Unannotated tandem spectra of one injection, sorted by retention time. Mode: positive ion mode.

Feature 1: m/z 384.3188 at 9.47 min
strong (>30%): 300.2746 301.2443
medium (5-30%): 302.2309

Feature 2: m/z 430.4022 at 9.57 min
strong (>30%): 412.2834
medium (5-30%): 263.2686 309.3470 310.3473 331.3673 340.4131 341.0527 342.1139 364.3091 367.4427 370.3065 372.3080 388.3642 395.3607 398.3596 413.3552
weak (<5%): 311.3549

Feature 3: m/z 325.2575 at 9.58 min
strong (>30%): 275.2911 307.1951
medium (5-30%): 95.1329 109.0975 111.0207 121.1360 123.0706 137.1288 149.1487 151.1438 163.1483 176.2157 177.1799 183.1093 193.1322 229.2589 237.2058 251.1978 273.3162 279.1834 289.2090 308.3329

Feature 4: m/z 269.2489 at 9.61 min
strong (>30%): 155.1933 170.1248 213.1069 227.2350 233.2711 251.1633
medium (5-30%): 127.1633 145.1272 156.1307 163.0678 171.1581 173.0902 177.1654 185.1831 187.1311 195.2005 199.1696 209.1651 223.1889 225.1370 237.2552 252.2896

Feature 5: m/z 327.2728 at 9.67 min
strong (>30%): 245.2630 277.2395 309.2817
medium (5-30%): 109.1340 111.1310 123.1382 125.1380 137.1157 169.1692 171.0623 181.2055 189.1198 197.1432 203.0894 217.1944 231.2282 253.1957 257.2364 261.1715 271.1419 281.2604 296.2440

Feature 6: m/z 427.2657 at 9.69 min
strong (>30%): 202.9620 315.0949 409.2417
medium (5-30%): 233.1124 249.1721 260.2063 279.2514 293.2278 295.1440 307.2036 322.3341 345.2661 361.2324 367.3256 371.0955 382.2461 385.3619 391.2486 399.3882 410.3672
weak (<5%): 147.1568 281.1795

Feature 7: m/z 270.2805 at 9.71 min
strong (>30%): 270.2806
medium (5-30%): 270.2247

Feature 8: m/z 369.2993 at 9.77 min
strong (>30%): 263.1613 307.2207 350.2680 351.3291
medium (5-30%): 137.1155 179.1537 185.0119 213.1018 216.2102 217.1684 237.2338 245.2987 253.1587 281.1889 309.2765 311.2726 323.3218 325.2741 327.0938 333.3243 341.2834 352.2400

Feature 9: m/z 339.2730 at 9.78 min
strong (>30%): 321.2176
medium (5-30%): 95.1132 109.0945 123.0792 137.0581 149.1634 151.1302 163.1885 165.1635 177.1919 179.1740 183.2026 191.2124 193.1609 215.2275 229.1729 243.2910 279.2834 289.2792 293.2408 297.2232 303.2898

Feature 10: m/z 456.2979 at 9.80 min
strong (>30%): 297.1802 362.3125 374.1566 396.2997
medium (5-30%): 100.0798 263.2570 357.1660 438.3314
weak (<5%): 279.1718 280.3158 437.2950

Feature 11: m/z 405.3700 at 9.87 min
strong (>30%): 195.0535 327.1962 387.3018
medium (5-30%): 89.0814 133.0205 177.0775 328.2000 359.3562 388.3733
weak (<5%): 361.3640 363.3399 369.4001

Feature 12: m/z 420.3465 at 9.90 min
strong (>30%): 402.3232 420.3435
medium (5-30%): 401.3213 403.2419
weak (<5%): 300.9941 331.3626 344.2640 360.2996 376.1317 378.4150 388.4118

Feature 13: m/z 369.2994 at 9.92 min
strong (>30%): 263.2014 307.1997 309.0674 351.1944
medium (5-30%): 179.1272 183.1696 209.1209 221.1326 223.0707 237.0878 245.2299 259.1993 265.3235 267.2322 281.2525 283.2943 286.9983 295.2416 303.1020 311.0986 324.3792 327.1773

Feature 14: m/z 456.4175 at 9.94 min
strong (>30%): 100.1124 297.2260
medium (5-30%): 263.2383 279.2150 362.3432 374.2195 396.3309
weak (<5%): 245.2267

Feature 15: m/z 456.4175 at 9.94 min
strong (>30%): 297.3558 362.3699 374.2655 396.3561 438.3677
medium (5-30%): 100.1265 263.2038 296.7411 298.2086 357.1622 363.3446 397.4247 398.4260 411.3758 439.3385
weak (<5%): 165.1980 265.1387 278.3331 279.2987 331.0068 336.3638

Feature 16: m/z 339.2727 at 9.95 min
strong (>30%): 321.3036
medium (5-30%): 111.1064 123.0766 135.1098 137.1271 149.1808 151.1333 165.1772 177.2209 183.1484 191.2392 193.2227 197.2425 201.0939 215.1248 227.2181 251.1384 257.2386 265.2181 283.2036 293.3116 303.3474

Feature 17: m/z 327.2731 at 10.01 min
strong (>30%): 309.2766
medium (5-30%): 81.1146 111.0748 123.1517 125.0790 137.0835 151.1711 165.1258 171.2002 175.1100 179.1356 185.1745 189.1581 202.9865 231.2169 253.1137 257.2200 267.2432 271.2372 277.3333 285.2739 293.2455

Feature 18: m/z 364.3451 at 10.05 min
strong (>30%): 272.2791 290.2688 346.3576
medium (5-30%): 254.3003 271.3288 345.3490

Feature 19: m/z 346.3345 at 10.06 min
strong (>30%): 254.2616 272.2798
medium (5-30%): 121.1611 135.0499 136.0886 253.3016 271.3156 290.1733 328.2523
weak (<5%): 98.1134 99.0893 109.1158 111.1403 113.0846

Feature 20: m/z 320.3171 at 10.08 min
strong (>30%): 105.0703 302.2152
medium (5-30%): 252.2096

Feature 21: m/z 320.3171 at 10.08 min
strong (>30%): 197.1035 302.3402 303.3059
medium (5-30%): 105.1238 175.0641 236.2481 260.2822
weak (<5%): 275.2595 305.2076

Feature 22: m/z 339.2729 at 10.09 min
strong (>30%): 265.3002 321.2101
medium (5-30%): 81.0973 121.1289 123.1063 135.0740 137.1306 155.1853 175.2085 183.1727 191.2260 201.2581 209.0964 211.2534 215.2303 279.2489 283.2797 288.2808 289.2772 293.2604 297.2319 303.3204

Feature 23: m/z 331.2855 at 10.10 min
strong (>30%): 331.2881
medium (5-30%): 131.0861 265.1955 270.2697 275.1808

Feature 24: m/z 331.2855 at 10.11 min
strong (>30%): 149.1169 261.2151 265.3289 271.2503 313.2400
medium (5-30%): 109.1206 124.1510 159.1284 162.9415 185.2375 202.8401 209.2355 235.2180 239.2596 247.2403 249.2621 250.7827 269.2521 270.3282 275.2032 289.1999 314.1674

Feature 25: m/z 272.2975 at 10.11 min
strong (>30%): 254.3208
medium (5-30%): 121.0637 135.0777 149.0439 172.2203

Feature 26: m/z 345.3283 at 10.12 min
strong (>30%): 253.2443 271.2638 327.2965
medium (5-30%): 97.0868 121.0598 135.0655 149.0638 153.0705 270.2580 289.2365
weak (<5%): 83.0840 111.1491 136.0736

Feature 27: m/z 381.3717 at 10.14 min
strong (>30%): 363.2835
medium (5-30%): 221.2085 263.1508 292.3437 315.2331 321.2116 335.2119 345.3461 364.3091
weak (<5%): 259.2037 283.1709 293.1707

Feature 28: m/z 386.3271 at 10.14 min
strong (>30%): 386.3314
medium (5-30%): 324.3273 325.3308
weak (<5%): 100.1147 133.1040 262.2168 304.2651 344.2966 368.2427

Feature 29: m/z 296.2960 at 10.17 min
strong (>30%): 128.0761 142.1142 170.1354 184.1263 198.1967 212.1115 240.2638 247.2495 265.2379
medium (5-30%): 95.0435 109.1434 114.1485 121.0906 122.9531 135.1553 139.1003 149.1523 181.2304 191.1171 236.1387 254.2352 278.1242

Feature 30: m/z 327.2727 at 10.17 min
strong (>30%): 327.2734
weak (<5%): 95.0857 97.1016 109.1015 111.1172 123.1173 125.1329 137.1334 277.2901 309.2640

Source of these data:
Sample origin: Homo sapiens
Instrument: LTQ Orbitrap Velos
Treatment: SARS-CoV-2 infection (USA-WA1/2020)
Strain: HEK293T-ACE2
Time: 24 h
Material: cells
Title: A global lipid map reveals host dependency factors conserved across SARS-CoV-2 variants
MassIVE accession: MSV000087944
